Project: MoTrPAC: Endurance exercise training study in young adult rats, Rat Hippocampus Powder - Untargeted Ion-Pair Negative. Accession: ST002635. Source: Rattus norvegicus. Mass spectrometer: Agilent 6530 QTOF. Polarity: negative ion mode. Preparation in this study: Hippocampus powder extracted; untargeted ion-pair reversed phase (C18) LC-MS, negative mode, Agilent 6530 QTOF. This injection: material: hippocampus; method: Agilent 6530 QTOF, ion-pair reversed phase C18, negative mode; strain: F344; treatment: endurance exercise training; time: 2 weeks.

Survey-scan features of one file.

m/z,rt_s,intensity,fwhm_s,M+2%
815.005,67,2.0e3,4,-
846.882,67,1.8e3,4,-
783.058,67,1.7e3,6,-
619.046,67,1.7e3,6,-
487.032,67,1.6e3,8,-
1034.433,67,1.6e3,4,-
946.000,68,1.9e3,8,-
1189.448,68,1.6e3,9,-
325.126,73,3.3e3,3,-
316.117,73,2.1e3,3,-
242.081,73,2.1e3,4,-
618.239,73,8.9e2,4,-
410.127,74,3.6e3,3,-
653.122,74,2.3e3,5,-
508.124,75,2.2e3,5,-
459.140,75,2.2e3,5,-
1167.288,75,1.9e3,5,-
521.033,75,9.7e2,5,-
364.093,76,2.5e3,4,-
726.216,77,3.2e3,3,-
727.232,77,1.9e3,4,-
394.103,77,9.9e2,6,-
601.202,78,3.6e3,5,-
466.124,78,2.1e3,6,-
1119.423,78,1.4e3,3,-
470.134,78,1.3e3,5,-
669.203,78,1.0e3,6,-
132.924,78,9.1e2,11,-
276.131,79,2.0e3,5,-
863.340,79,1.5e3,5,-
738.326,79,1.0e3,5,-
1167.010,79,9.4e2,5,-
407.202,80,3.2e3,4,-
1079.450,80,2.3e3,5,-
669.339,80,2.1e3,5,-
800.410,80,1.7e3,4,-
1119.595,80,1.6e3,4,-
1057.420,80,1.6e3,4,-
1193.619,80,1.6e3,4,-
538.269,80,1.1e3,4,-
1073.395,81,3.9e3,6,30
1045.009,81,3.5e3,7,-
589.262,81,3.0e3,4,-
452.138,81,2.7e3,4,-
464.249,81,2.3e3,4,-
670.267,81,1.7e3,4,-
539.198,81,8.8e2,5,-
277.060,82,1.8e3,4,-
436.116,82,9.6e2,4,-
307.074,83,3.9e3,4,-
831.350,83,3.7e3,3,-
432.088,83,1.7e3,3,-
328.128,83,1.1e3,4,-
448.094,84,3.4e3,3,-
1040.370,84,3.3e3,3,-
857.306,84,3.2e3,4,-
265.027,84,2.8e3,4,-
720.183,84,1.5e3,5,-
510.124,84,8.9e2,5,-
867.255,85,4.0e3,3,-
1050.322,85,3.2e3,4,-
909.303,85,3.0e3,4,-
506.143,85,2.8e3,10,-
422.050,85,2.7e3,11,-
889.237,85,2.7e3,5,-
748.217,85,2.2e3,4,-
1191.338,85,2.0e3,5,-
543.170,85,1.9e3,4,-
905.205,85,1.8e3,4,-
242.081,85,1.8e3,12,-
633.121,85,1.5e3,5,-
825.208,85,1.2e3,4,-
716.117,85,8.7e2,6,-
1060.271,86,3.9e3,5,-
758.167,86,3.3e3,5,-
899.186,86,3.2e3,6,-
835.157,86,2.6e3,5,-
1008.273,86,2.5e3,4,-
617.148,86,2.4e3,5,-
1030.252,86,1.9e3,4,-
1159.242,86,1.9e3,6,-
941.232,86,1.9e3,5,-
1072.300,86,1.9e3,4,-
774.140,86,1.8e3,5,-
1102.316,86,1.6e3,5,-
553.121,86,1.5e3,4,-
961.298,86,1.5e3,4,-
800.214,86,1.1e3,5,-
1187.242,86,1.0e3,4,-
566.162,86,9.6e2,17,-
1018.222,87,3.7e3,6,-
1040.202,87,2.2e3,6,-
1181.222,87,2.2e3,6,-
1056.178,87,2.0e3,4,-
915.156,87,1.8e3,4,-
318.987,87,1.5e3,18,-
1078.159,87,1.4e3,7,-
173.009,87,1.4e3,11,-
116.072,87,1.4e3,7,-
1197.192,87,1.4e3,9,-
1139.180,87,1.3e3,5,-
937.141,87,1.2e3,4,-
237.989,87,1.1e3,8,-
921.168,87,1.1e3,6,-
1062.185,87,1.1e3,6,-
957.203,87,1.0e3,5,-
1014.129,87,9.9e2,7,-
1120.202,87,8.5e2,6,-
78.960,88,3.6e3,16,-
830.229,88,2.2e3,9,-
998.159,88,1.4e3,4,-
802.058,88,1.3e3,14,-
562.070,88,1.1e3,13,-
1110.171,88,9.4e2,12,-
993.229,88,9.0e2,11,-
685.117,88,8.9e2,12,-
168.043,88,8.8e2,10,-
951.182,89,3.8e3,9,-
606.119,89,3.0e3,14,-
971.249,89,2.7e3,8,-
1072.137,89,2.4e3,15,-
669.145,89,1.9e3,9,-
689.212,89,1.5e3,9,-
282.034,89,1.4e3,12,-
1150.215,89,1.2e3,8,-
955.973,89,1.1e3,13,-
985.122,89,9.7e2,12,-
784.088,90,3.2e3,14,-
810.163,90,2.4e3,10,-
1112.267,90,2.3e3,9,-
967.153,90,2.1e3,9,-
1108.173,90,2.1e3,12,-
1130.152,90,1.6e3,9,-
806.070,90,1.6e3,14,-
1051.156,90,1.6e3,13,-
174.042,90,1.5e3,12,-
1134.247,90,1.5e3,7,-
989.136,90,1.3e3,14,-
943.075,90,1.3e3,12,-
649.079,90,9.8e2,17,-
824.040,90,9.5e2,15,-
141.016,90,9.3e2,7,-
1148.127,90,8.7e2,12,-
1154.308,90,8.6e2,7,-
1092.202,91,3.4e3,10,-
925.108,91,2.9e3,12,-
643.069,91,2.3e3,13,-
465.100,91,2.2e3,11,-
1114.184,91,1.7e3,9,-
1170.189,91,1.5e3,11,48
982.995,91,1.4e3,38,-
826.134,91,1.3e3,9,-
987.124,91,1.3e3,11,-
973.163,91,1.2e3,13,-
844.105,91,1.1e3,11,-
1126.140,91,9.8e2,12,-
1089.113,91,9.2e2,14,-
746.135,92,4.0e3,11,-
314.028,92,2.5e3,8,-
563.069,92,2.0e3,13,-
486.079,92,1.9e3,15,-
618.990,92,1.0e3,16,-
1086.010,92,8.7e2,12,-
1127.144,93,3.3e3,11,-
460.004,93,3.2e3,16,-
1066.124,93,3.0e3,14,-
1104.076,93,1.3e3,16,-
502.053,93,9.0e2,11,-
945.069,93,9.0e2,9,-
1128.059,93,8.8e2,13,-
867.088,94,4.0e3,14,-
986.126,94,3.9e3,10,-
1149.126,94,3.6e3,11,-
585.051,94,3.2e3,16,-
726.070,94,3.0e3,14,-
742.039,94,2.8e3,10,-
1088.107,94,2.8e3,13,-
1165.098,94,2.6e3,11,37
477.970,94,1.2e3,12,-
1008.108,95,3.1e3,13,-
601.022,95,2.4e3,17,-
1187.080,95,2.0e3,11,-
947.089,95,1.9e3,16,-
1084.092,95,1.8e3,12,-
901.026,95,1.7e3,12,-
905.042,96,2.4e3,14,-
1106.075,96,1.3e3,15,-
1042.049,96,1.0e3,11,-
1067.126,96,9.5e2,14,-
944.990,96,8.7e2,16,-
883.058,97,2.5e3,11,-
889.071,97,2.2e3,12,-
1046.058,97,2.1e3,11,-
1024.076,97,1.7e3,13,-
1171.108,97,1.7e3,11,-
969.067,97,1.0e3,16,-
942.997,97,9.0e2,15,-
1101.975,97,8.9e2,9,-
644.989,97,8.9e2,35,-
239.937,98,2.6e3,18,-
623.004,98,2.4e3,8,-
748.052,98,2.0e3,11,-
1030.090,98,2.0e3,12,-
931.117,98,1.9e3,15,-
1110.090,98,1.7e3,14,-
1068.040,98,1.6e3,9,-
965.055,98,1.5e3,12,-
481.989,98,1.4e3,29,-
1094.118,98,1.3e3,15,-
1084.010,98,1.3e3,10,-
786.004,98,1.3e3,11,-
1193.089,98,1.0e3,12,-
911.053,98,1.0e3,19,-
461.006,98,9.9e2,15,-
1052.073,98,9.6e2,12,-
1188.071,98,8.5e2,10,-
303.013,99,3.4e3,18,-
927.024,99,2.4e3,9,-
764.024,99,2.2e3,12,-
790.099,99,1.9e3,15,-
383.098,99,1.8e3,8,-
953.099,99,1.3e3,16,-
801.974,99,1.1e3,5,-
987.039,99,1.0e3,13,-
921.013,99,1.0e3,14,-
923.010,99,1.0e3,15,-
640.971,99,1.0e3,19,-
1166.006,99,8.9e2,8,-
770.035,99,8.8e2,15,-
466.014,100,1.4e3,11,-
985.038,100,9.6e2,13,-
1105.995,100,9.6e2,11,-
666.963,100,9.2e2,7,-
661.038,100,8.9e2,15,-
542.003,100,8.9e2,11,-
607.033,101,1.9e3,14,-
1062.025,101,1.4e3,18,-
1090.022,101,1.3e3,12,-
629.012,101,8.9e2,8,-
1132.071,101,8.8e2,15,-
812.081,102,8.8e2,14,-
145.063,103,1.1e3,6,-
243.063,104,3.2e3,7,-
111.021,105,2.0e3,9,-
148.044,106,2.3e3,9,-
61.990,106,1.2e3,9,-
580.048,106,8.8e2,9,-
319.077,107,2.7e3,7,-
375.135,107,1.8e3,7,-
194.906,107,1.4e3,14,-
476.058,107,1.0e3,8,-
581.969,107,9.0e2,7,-
124.008,108,2.9e3,17,-
230.047,108,2.6e3,10,-
388.037,108,1.5e3,10,-
488.013,108,1.4e3,11,-
470.040,108,1.4e3,10,-
233.022,108,1.1e3,9,-
1039.943,108,9.8e2,7,-
491.020,108,9.4e2,7,-
497.037,108,9.3e2,7,-
583.969,108,8.8e2,6,-
552.044,108,8.7e2,9,-
222.080,109,9.8e2,11,-
477.065,109,9.1e2,9,-
559.068,109,8.7e2,7,-
570.014,110,1.4e3,7,-
563.998,110,1.2e3,12,-
141.018,111,2.1e3,14,-
546.025,111,1.0e3,6,-
306.034,111,9.7e2,11,-
490.013,111,9.3e2,10,-
666.981,111,8.7e2,5,-
565.995,112,1.2e3,9,-
59.015,112,1.1e3,14,-
656.951,112,1.1e3,9,-
143.991,113,1.5e3,7,-
401.986,114,1.1e3,22,-
562.987,114,9.8e2,17,-
374.994,114,8.7e2,11,-
217.004,115,2.1e3,11,-
556.972,115,1.9e3,17,-
538.999,115,1.4e3,20,-
545.015,115,1.2e3,18,-
558.971,115,1.0e3,19,-
756.937,115,1.0e3,6,-
1040.036,116,1.4e3,33,-
474.967,116,1.4e3,19,-
299.007,116,1.2e3,16,-
640.976,116,1.1e3,13,-
580.985,116,9.6e2,6,-
698.939,116,8.8e2,8,-
796.961,116,8.6e2,7,-
480.986,117,1.7e3,19,-
572.969,117,1.5e3,4,-
479.000,117,1.2e3,17,-
636.969,117,1.0e3,9,-
627.011,117,9.6e2,8,-
451.040,118,2.0e3,7,-
621.002,118,1.5e3,10,-
590.945,118,1.0e3,10,-
220.009,118,1.0e3,10,-
456.995,119,1.2e3,20,-
492.955,119,1.1e3,14,-
578.976,119,1.0e3,8,-
234.959,120,2.4e3,8,-
656.960,120,1.3e3,12,-
473.023,120,1.2e3,10,-
498.982,120,1.2e3,8,-
293.052,121,1.9e3,8,-
555.004,121,1.2e3,8,-
374.991,121,1.2e3,11,-
250.971,121,1.2e3,9,-
703.002,121,1.1e3,17,-
430.972,121,1.0e3,7,-
217.033,121,1.0e3,8,-
643.003,121,1.0e3,10,-
660.948,121,9.2e2,13,-
397.007,122,2.5e3,11,-
561.008,122,1.6e3,8,-
381.009,123,1.4e3,18,-
375.022,123,1.2e3,9,-
414.978,123,1.1e3,11,-
315.003,123,1.0e3,9,-
754.955,123,1.0e3,8,-
592.942,123,9.8e2,8,-
566.982,123,9.5e2,8,-
652.971,123,8.7e2,8,-
556.969,124,1.8e3,5,-
1051.945,124,1.7e3,6,-
1039.928,124,1.0e3,6,-
408.962,124,9.0e2,12,-
638.974,125,1.6e3,19,-
463.013,125,1.5e3,20,-
720.976,125,1.0e3,18,-
982.027,127,1.5e3,21,-
130.945,128,2.3e3,7,-
180.067,129,3.0e3,8,-
409.130,130,1.6e3,7,-
530.188,130,1.4e3,7,-
612.192,130,1.2e3,7,-
491.129,130,1.1e3,9,-
459.114,130,1.0e3,10,-
150.018,130,8.7e2,8,-
333.143,131,1.8e3,10,-
491.137,131,1.4e3,11,-
639.297,131,1.3e3,4,-
568.226,131,1.3e3,11,-
480.203,132,1.7e3,6,-
325.042,132,1.2e3,8,-
562.203,132,1.1e3,7,-
289.184,132,1.1e3,5,-
617.114,132,9.1e2,5,-
497.149,133,9.5e2,7,-
304.103,133,9.4e2,4,-
452.083,134,1.7e3,23,-
250.952,134,1.5e3,9,-
616.089,136,8.9e2,7,-
628.043,137,1.3e3,26,-
470.056,137,1.3e3,25,-
132.922,137,9.7e2,7,-
424.137,138,2.2e3,8,-
446.068,138,9.0e2,9,-
623.131,139,1.4e3,21,-
529.177,139,1.2e3,20,-
552.058,139,1.2e3,29,-
528.070,139,1.1e3,25,-
472.125,140,2.9e3,11,-
555.236,140,1.9e3,7,-
490.097,140,1.9e3,9,-
494.109,140,1.6e3,13,-
517.139,140,1.6e3,13,-
212.090,140,1.4e3,19,-
676.233,140,1.4e3,8,-
543.126,140,1.2e3,21,-
377.122,140,1.0e3,8,-
682.255,140,1.0e3,7,-
524.265,140,1.0e3,8,-
688.187,140,9.3e2,16,-
714.247,141,2.7e3,7,-
518.246,141,2.6e3,8,-
289.184,141,2.4e3,7,-
512.227,141,2.4e3,8,-
594.229,141,2.4e3,8,-
631.220,141,2.4e3,10,-
589.319,141,2.3e3,7,-
442.262,141,2.0e3,6,-
567.190,141,1.9e3,9,-
720.266,141,1.8e3,7,-
564.181,141,1.8e3,9,-
966.001,141,1.7e3,16,-
530.199,141,1.6e3,8,-
612.203,141,1.5e3,13,-
701.096,141,1.4e3,12,-
601.269,141,1.3e3,6,-
536.219,141,1.1e3,7,-
705.134,141,9.4e2,19,-
776.205,141,9.3e2,6,-
430.224,142,3.5e3,8,-
643.173,142,3.5e3,9,-
